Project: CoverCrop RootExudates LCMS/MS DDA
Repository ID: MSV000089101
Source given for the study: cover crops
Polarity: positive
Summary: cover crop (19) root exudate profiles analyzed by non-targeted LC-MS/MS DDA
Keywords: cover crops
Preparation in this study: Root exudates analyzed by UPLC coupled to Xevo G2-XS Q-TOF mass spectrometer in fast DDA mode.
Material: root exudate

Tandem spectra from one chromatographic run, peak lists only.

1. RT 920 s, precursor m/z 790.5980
strong (>30%): 177.116 227.129 251.151 292.120 308.127 492.327 509.303 665.441 687.508 726.016 731.592 744.586 745.730 785.307 788.024

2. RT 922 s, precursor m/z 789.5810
strong (>30%): 133.093 164.066 291.229 426.193 461.370 533.451 560.477 570.591 584.573 594.316 685.054 702.933 711.506 774.876

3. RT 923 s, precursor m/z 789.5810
strong (>30%): 175.142 391.336 727.515 743.551 753.350
medium (5-30%): 309.157 613.484 745.701 769.149

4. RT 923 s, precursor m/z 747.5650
strong (>30%): 84.066 255.235 263.934 305.133 551.499 587.546 591.423 611.912 661.525 662.570 663.522 665.994 705.489 707.466

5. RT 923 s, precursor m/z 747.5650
strong (>30%): 162.010 205.086 227.182 233.175 243.157 271.253 293.912 378.212 490.347 548.343 548.534 617.209 662.551 663.539 666.948 685.163 701.624 703.595

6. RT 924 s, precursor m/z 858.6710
strong (>30%): 435.323 472.067 482.268 583.386 640.609 746.763 781.528 810.580 830.878 831.648 840.663 846.262 856.491

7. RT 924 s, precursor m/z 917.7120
strong (>30%): 621.347 717.659 846.693 878.549 882.672
medium (5-30%): 714.984

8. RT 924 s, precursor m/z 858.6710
strong (>30%): 80.091 255.947 263.233 441.311 476.358 579.542 645.428 768.760 774.517 841.551

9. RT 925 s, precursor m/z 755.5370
strong (>30%): 755.544
medium (5-30%): 333.078
weak (<5%): 165.099 175.956 219.050 260.938 299.964 337.224 343.868 407.313 455.333 485.269 487.313 499.307 527.338 687.536 712.313

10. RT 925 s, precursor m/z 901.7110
strong (>30%): 901.707
medium (5-30%): 781.392 855.798
weak (<5%): 181.088 221.082 396.111 644.988 650.361 784.863 814.628 838.661 839.640 874.543

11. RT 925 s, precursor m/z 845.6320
strong (>30%): 439.293 528.115 577.682 596.957 608.318 700.513
medium (5-30%): 593.640 686.962 704.383 799.660

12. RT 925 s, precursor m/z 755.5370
strong (>30%): 755.548
weak (<5%): 256.868 411.337 434.377 499.307 617.467 665.411 674.985 709.641 738.351

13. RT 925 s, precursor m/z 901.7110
strong (>30%): 901.714
medium (5-30%): 817.615 849.682
weak (<5%): 90.090 248.210 252.193 751.629 772.368 802.531 835.329 839.609

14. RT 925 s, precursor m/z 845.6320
strong (>30%): 845.622
medium (5-30%): 177.129 485.063 492.338 517.446 676.452 699.467 712.495 817.474 818.623

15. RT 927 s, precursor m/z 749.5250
strong (>30%): 304.971 465.295 524.336 707.491 746.506 749.535
medium (5-30%): 117.102 249.120 283.264 305.128 319.217 342.943 383.250 385.182 613.593 663.461 699.480 722.411

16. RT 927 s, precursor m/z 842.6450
strong (>30%): 242.923 288.189 499.399 537.253 551.418 598.411 775.623 803.004 807.546

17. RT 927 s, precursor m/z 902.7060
strong (>30%): 265.139 286.333 293.131 312.762 483.288 561.376 581.360 597.984 665.079 687.556 699.475 755.333 791.613 808.963 862.954

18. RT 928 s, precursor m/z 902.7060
strong (>30%): 902.707
medium (5-30%): 341.291 400.042 461.379 558.473 629.943 725.592 817.624 857.229 879.230 893.133

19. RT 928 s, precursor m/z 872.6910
strong (>30%): 872.693
weak (<5%): 221.083 445.133 522.769 557.468 586.107 780.898 783.754 814.728 845.606

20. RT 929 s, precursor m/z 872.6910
strong (>30%): 872.682
weak (<5%): 218.148 369.367 433.282 472.768 538.499 595.755 601.516 657.492 721.425 787.578 833.091 852.692

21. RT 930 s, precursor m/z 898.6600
strong (>30%): 898.649
medium (5-30%): 207.182 321.232 345.947 375.202 561.357 624.197 639.176 773.246 816.974 819.259 865.609 870.335 882.268

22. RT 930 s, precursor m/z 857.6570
strong (>30%): 857.658
medium (5-30%): 198.128 245.116 265.146 655.481
weak (<5%): 194.156 411.232 412.094 435.308 685.687 773.581 798.966 817.144 817.486 821.553

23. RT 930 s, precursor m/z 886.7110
strong (>30%): 796.068 886.721
medium (5-30%): 439.253 585.564 619.295 654.945 678.918 718.472 744.583 751.505 761.129 867.746 868.408

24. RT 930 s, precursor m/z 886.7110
strong (>30%): 123.943 184.009 247.085 388.308 503.302 530.920 568.966 571.062 693.211 717.575 790.613 819.445 846.945 851.636

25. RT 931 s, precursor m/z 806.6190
strong (>30%): 806.621
medium (5-30%): 176.132 308.162 457.366 468.356 477.283 505.304 510.357 523.349 635.414 645.417 692.993 695.574 725.003 732.528 761.673 784.535 791.537

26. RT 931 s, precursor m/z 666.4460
strong (>30%): 249.074 263.087 463.101 498.282 499.267 522.370 554.341 610.420
medium (5-30%): 263.262 309.278 311.345 335.064 362.071 401.041 498.297 580.956 610.391 621.374

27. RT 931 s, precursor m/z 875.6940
strong (>30%): 875.691
medium (5-30%): 114.136 409.092 750.928 833.597
weak (<5%): 170.959 597.466 678.057 830.675 847.608 848.879

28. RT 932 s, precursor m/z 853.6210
strong (>30%): 226.951 435.311 462.651 613.392 646.944 720.450 755.518 769.542 770.563 836.703 839.807

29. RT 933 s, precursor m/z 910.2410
strong (>30%): 124.097 247.164 356.071 432.092
medium (5-30%): 209.005 248.168 358.053 369.130 429.077 429.090 430.077 431.088 433.082 503.106 539.457 563.467 662.694 705.866

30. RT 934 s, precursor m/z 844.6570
strong (>30%): 506.351 844.644
medium (5-30%): 115.084 313.029 589.431 642.938 671.470 741.949 798.624

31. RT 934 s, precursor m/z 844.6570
strong (>30%): 311.207 718.646 805.421 844.667
medium (5-30%): 111.114 183.093 295.155 296.984 321.240 614.393 643.444 739.341 746.612

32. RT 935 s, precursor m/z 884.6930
strong (>30%): 884.701
medium (5-30%): 107.962 307.117 537.210 629.241 765.688 825.576 826.636
weak (<5%): 175.034 243.055 685.429 686.415 817.546

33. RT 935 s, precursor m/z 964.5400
strong (>30%): 686.439 964.535
medium (5-30%): 301.068 301.081 302.073 302.149 303.173 368.889 437.135 547.476 655.670 685.421 685.438 685.466 687.439 687.458 880.561 925.231

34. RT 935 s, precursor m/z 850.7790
strong (>30%): 850.779
medium (5-30%): 290.172 444.277 514.443 821.880 822.541
weak (<5%): 219.207 395.098 573.063

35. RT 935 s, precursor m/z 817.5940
strong (>30%): 267.037 371.937 520.367 548.451 604.480 617.461 733.569 754.435 776.969 785.558

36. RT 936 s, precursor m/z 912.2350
strong (>30%): 115.082 249.158 251.135 433.092 469.275 715.961 753.560 784.850 877.690 912.234

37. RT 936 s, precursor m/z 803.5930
strong (>30%): 803.601
weak (<5%): 141.142 173.141 236.965 253.292 335.304 343.909 369.383 497.602 500.348 512.035 589.490 645.538 647.404 674.095 737.001 763.097

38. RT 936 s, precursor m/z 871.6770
strong (>30%): 871.688
medium (5-30%): 386.989 442.296 464.938 551.235 669.838 713.478 803.604 815.638 830.539

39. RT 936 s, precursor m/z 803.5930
strong (>30%): 254.128 375.143 428.994 488.884 503.311 506.398 519.367 520.430 525.328 597.452 762.590 767.534

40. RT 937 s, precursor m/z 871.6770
strong (>30%): 871.677
medium (5-30%): 249.895 287.059 436.996 685.463

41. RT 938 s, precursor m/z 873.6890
strong (>30%): 873.686
medium (5-30%): 246.977 264.109 491.462 685.427 845.636
weak (<5%): 214.152 311.334 370.373 698.575 718.493

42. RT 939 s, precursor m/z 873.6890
strong (>30%): 873.688
medium (5-30%): 663.450 697.282 704.168 846.662
weak (<5%): 135.119 212.201 619.571 652.913 686.431 756.728 780.902 852.094

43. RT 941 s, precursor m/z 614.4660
strong (>30%): 133.089 357.079
medium (5-30%): 89.060 221.091 222.079 229.168 265.171 275.085 358.076 403.979 415.250 415.267 467.255 469.314 487.029 532.936 577.489 587.578

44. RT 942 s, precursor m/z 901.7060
strong (>30%): 289.127 375.292 619.308 701.564 745.607 775.621 785.673 834.860

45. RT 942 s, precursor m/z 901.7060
strong (>30%): 141.162 400.414 600.533 631.522 645.462 660.844 838.661 855.697

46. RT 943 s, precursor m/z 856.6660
strong (>30%): 856.674
medium (5-30%): 822.563
weak (<5%): 187.069 237.137 251.142 266.174 343.252 493.062 560.369 659.038 689.725 713.530 739.477 788.655 838.052

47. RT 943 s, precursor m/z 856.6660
strong (>30%): 856.672
medium (5-30%): 246.036 416.069 513.138 602.410 652.525 696.122 814.698
weak (<5%): 396.056 556.720 610.650 645.542 668.455 704.831 725.949 838.730

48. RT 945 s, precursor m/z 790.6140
strong (>30%): 790.616
medium (5-30%): 395.898 423.917 439.168 501.326 563.421 745.596 746.723 769.530 769.866

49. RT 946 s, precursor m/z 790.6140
strong (>30%): 790.624
medium (5-30%): 127.075 367.267 443.060 505.328 519.515 602.539 706.570 728.693 745.591
weak (<5%): 348.177 531.038

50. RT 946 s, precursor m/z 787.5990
strong (>30%): 787.607
medium (5-30%): 124.086 125.091 186.119 389.212 407.201 489.363 594.548 648.095 713.535 737.499 760.301

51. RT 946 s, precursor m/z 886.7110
strong (>30%): 886.707
medium (5-30%): 533.860
weak (<5%): 292.187 487.392 490.395 598.969 602.570 743.112 805.975 844.119

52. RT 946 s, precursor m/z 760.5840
strong (>30%): 137.133 177.116 210.116 249.159 270.931 281.055 292.887 298.253 416.051 461.288 540.170 687.405 700.628 715.535 758.972

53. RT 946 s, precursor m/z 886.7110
strong (>30%): 886.711
weak (<5%): 86.975 311.124 456.355 537.401 561.330 598.958 625.017 692.866 767.142 798.209 801.632 851.605 873.597 883.077

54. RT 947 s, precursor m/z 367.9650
strong (>30%): 326.965
medium (5-30%): 327.966

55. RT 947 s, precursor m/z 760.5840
strong (>30%): 760.588
weak (<5%): 195.008 210.106 273.182 303.157 343.050 395.944 504.362 519.294 523.131 579.054 715.418

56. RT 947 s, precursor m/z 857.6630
strong (>30%): 857.671
medium (5-30%): 124.086 588.414 659.988 729.945 800.114 855.068
weak (<5%): 242.795 487.152 698.954 790.645

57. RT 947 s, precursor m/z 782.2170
strong (>30%): 389.267 488.373 526.430 531.151 546.871 782.210
medium (5-30%): 275.217 314.194 400.765 409.269 471.213 491.333 525.349 583.867 601.393 681.434 737.365 765.545

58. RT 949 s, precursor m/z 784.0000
strong (>30%): 171.125 270.045 276.204 360.255 364.206 395.254 532.784 548.616 586.917 589.179 598.381 681.838 768.703

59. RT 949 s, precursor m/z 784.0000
strong (>30%): 191.013 364.903 370.304 402.150 562.916 634.539 658.972 707.591 781.565

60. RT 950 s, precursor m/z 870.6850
strong (>30%): 155.148 259.151 429.883 543.110 599.195 786.523 830.576
